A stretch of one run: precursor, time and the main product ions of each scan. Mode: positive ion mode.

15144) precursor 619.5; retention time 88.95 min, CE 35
{367.4(100) 601.4(92) 545.4(71) 215.2(68) 233.2(35) 369.2(26) 603.8(20) 583.6(17) 437.4(16) 205.0(16) 313.5(16) 563.1(15) 363.3(12) 289.3(12) 521.6(9) 217.2(9) 485.2(9) 366.8(9)}

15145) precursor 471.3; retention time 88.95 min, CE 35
{261.1(100) 453.3(34) 243.3(23) 163.2(5) 159.0(5) 173.1(5) 187.0(4) 279.3(4) 149.0(4) 397.4(3) 425.2(3) 176.9(3) 160.9(2) 371.2(2) 429.8(2)}

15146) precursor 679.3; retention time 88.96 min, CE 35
{661.4(100) 507.2(56) 407.4(41) 435.1(24) 591.4(23) 643.1(23) 429.1(18) 346.9(17) 660.4(16) 361.0(16) 402.8(15) 601.4(15) 632.0(15) 510.3(15) 465.4(14) 427.1(14) 431.1(13) 349.1(13)}

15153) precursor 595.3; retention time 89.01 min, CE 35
{577.3(100) 335.3(53) 576.7(30) 586.7(20) 567.3(14) 521.2(13) 549.4(11) 537.5(11) 535.3(11) 333.4(10) 347.1(9) 579.8(9) 381.1(9) 408.9(9) 516.8(8) 339.2(8) 438.6(7) 507.1(7)}

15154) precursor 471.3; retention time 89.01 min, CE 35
{261.1(100) 453.3(47) 243.2(23) 430.2(7) 173.0(6) 159.1(6) 279.1(5) 187.1(5) 145.1(3) 148.9(3) 161.1(3) 163.1(3) 428.8(3) 215.2(3) 177.0(2) 397.3(2) 310.5(2) 135.0(2)}

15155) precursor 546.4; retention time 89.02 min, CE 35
{528.3(100) 405.3(72) 184.0(19) 485.4(6) 380.3(3) 448.3(2) 529.3(2) 503.2(2)}

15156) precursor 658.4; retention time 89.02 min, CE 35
{461.4(100) 605.3(45) 443.3(17) 640.1(14) 479.4(12) 626.2(10) 623.3(10) 307.2(7) 517.4(6) 598.9(6) 571.3(5) 609.6(4) 193.1(4) 229.2(4) 373.3(3) 227.2(3) 625.3(3) 608.3(2)}

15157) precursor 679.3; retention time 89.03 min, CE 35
{661.3(100) 507.3(51) 278.2(29) 629.3(29) 458.4(23) 647.2(23) 665.3(20) 505.6(20) 551.3(17) 589.4(17) 457.2(17) 576.8(16) 662.4(16) 670.0(15) 433.3(13) 381.5(12) 635.2(12) 447.5(11)}

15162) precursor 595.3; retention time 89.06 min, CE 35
{577.3(100) 576.7(20) 485.3(18) 535.2(18) 335.3(18) 559.5(15) 558.8(13) 507.3(13) 503.4(11) 525.4(9) 563.4(7) 197.2(7) 300.9(7) 393.6(6) 247.3(6) 551.2(6) 549.3(6) 586.2(6)}

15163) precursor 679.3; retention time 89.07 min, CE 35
{661.3(100) 660.3(48) 507.4(39) 615.6(28) 647.0(25) 504.6(21) 629.5(19) 653.8(18) 619.4(17) 643.6(16) 452.3(16) 510.4(16) 437.2(15) 327.0(15) 679.3(14) 583.9(13) 581.3(13) 405.4(12)}

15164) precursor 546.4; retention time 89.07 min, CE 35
{528.4(100) 405.3(50) 184.1(16) 485.2(5) 503.3(5) 527.3(2) 448.4(2)}

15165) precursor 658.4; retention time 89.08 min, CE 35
{461.3(100) 605.4(38) 640.3(22) 443.2(19) 623.4(15) 479.3(12) 307.3(11) 641.5(8) 604.8(7) 229.2(7) 463.4(5) 626.3(4) 649.5(4) 639.4(4) 608.3(4) 233.2(3) 415.4(3) 397.4(3)}

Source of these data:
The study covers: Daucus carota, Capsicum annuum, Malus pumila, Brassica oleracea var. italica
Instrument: LTQ-FT (Thermo Fisher Scientific)
This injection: organism: Spinacia oleracea; tissue: shoot; isolate: KDRI2022_SE62_KP013
Title: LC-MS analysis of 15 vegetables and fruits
